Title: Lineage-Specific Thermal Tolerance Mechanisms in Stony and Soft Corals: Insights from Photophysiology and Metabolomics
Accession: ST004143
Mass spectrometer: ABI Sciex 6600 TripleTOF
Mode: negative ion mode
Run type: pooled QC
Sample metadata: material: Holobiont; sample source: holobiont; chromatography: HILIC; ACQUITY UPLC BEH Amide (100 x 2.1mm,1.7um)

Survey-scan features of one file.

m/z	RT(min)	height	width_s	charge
254.094	0.41	2.6e7	4	-
98.025	0.41	2.5e7	5	-
440.120	0.41	2.4e7	3	-
454.136	0.41	2.3e7	3	-
330.110	0.41	2.1e7	3	-
585.351	0.41	1.8e7	3	1
283.120	0.41	1.6e7	3	-
279.099	0.42	2.0e8	5	1
154.051	0.42	1.8e8	7	1
214.072	0.42	9.4e7	4	-
320.089	0.42	8.7e7	3	1
207.041	0.42	8.1e7	5	1
162.056	0.42	7.1e7	7	1
227.056	0.42	3.8e7	3	-
254.067	0.42	3.0e7	3	-
284.156	0.42	2.3e7	4	2
205.062	0.42	2.0e7	7	-
89.024	0.42	1.6e7	7	-
578.200	0.42	1.5e7	3	1
120.009	0.43	2.1e9	6	1
112.040	0.43	1.1e9	6	1
166.051	0.43	1.0e9	6	1
126.905	0.43	2.0e8	5	-
277.148	0.43	1.7e8	3	2
203.083	0.43	1.2e8	5	1
139.040	0.43	1.2e8	6	1
92.014	0.43	8.4e7	5	1
92.998	0.43	8.2e7	6	1
475.346	0.43	7.3e7	3	1
323.089	0.43	7.1e7	6	1
306.073	0.43	5.8e7	3	1
555.303	0.43	5.0e7	3	1
275.104	0.43	4.0e7	3	1
295.094	0.43	4.0e7	7	1
216.981	0.43	3.6e7	4	-
564.183	0.43	2.7e7	3	-
591.195	0.43	1.6e7	4	1
213.040	0.43	1.6e7	4	-
325.184	0.44	3.1e8	3	1
247.072	0.44	1.2e8	4	1
339.200	0.44	9.8e7	4	1
152.035	0.44	6.5e7	7	1
220.062	0.44	3.9e7	6	1
108.009	0.44	3.8e7	2	1
331.061	0.44	2.7e7	3	-
265.083	0.44	2.4e7	7	1
261.088	0.44	1.9e7	5	-
95.014	0.44	1.8e7	7	-
420.141	0.44	1.8e7	8	1
111.009	0.44	1.7e7	6	-
177.067	0.45	4.3e8	3	1
311.169	0.45	3.1e8	3	1
297.153	0.45	1.6e8	3	1
98.025	0.45	1.1e8	5	1
151.999	0.45	3.3e7	7	-
206.046	0.45	2.3e7	7	-
487.184	0.45	1.8e7	3	1
150.056	0.46	6.5e7	3	1
433.137	0.46	2.8e7	5	1
194.046	0.46	2.6e7	3	-
453.152	0.47	2.3e7	5	-
480.163	0.47	2.0e7	5	1
120.013	0.47	1.9e7	5	-
419.122	0.47	1.8e7	5	1
276.088	0.47	1.7e7	4	-
450.062	0.47	1.5e7	4	2
174.031	0.48	3.4e7	3	-
439.136	0.48	3.2e7	4	1
208.078	0.48	2.2e7	3	-
330.208	0.48	1.7e7	4	1
163.051	0.50	6.7e8	3	1
133.004	0.50	3.2e8	3	1
122.996	0.50	3.1e8	3	1
136.040	0.50	7.8e7	3	-
165.031	0.50	5.5e7	3	1
175.051	0.50	3.9e7	3	-
763.268	0.50	3.4e7	3	1
466.147	0.50	3.0e7	3	1
774.284	0.50	2.1e7	4	1
119.025	0.50	1.5e7	2	-
191.046	0.51	2.0e8	3	1
394.126	0.51	2.0e8	3	1
237.088	0.51	1.4e8	3	1
80.965	0.51	1.2e8	3	-
227.056	0.51	1.1e8	3	1
182.046	0.51	6.5e7	3	-
218.057	0.51	6.2e7	3	1
348.084	0.51	6.0e7	3	-
749.253	0.51	5.6e7	3	1
110.025	0.51	4.6e7	3	-
281.078	0.51	4.5e7	3	-
638.221	0.51	4.4e7	2	-
194.062	0.51	4.3e7	3	-
138.056	0.51	3.7e7	9	1
254.067	0.51	3.5e7	3	-
293.078	0.51	3.2e7	3	-
206.013	0.51	2.8e7	3	-
209.021	0.51	2.2e7	5	-
528.261	0.51	2.1e7	4	1
136.004	0.51	1.9e7	3	-
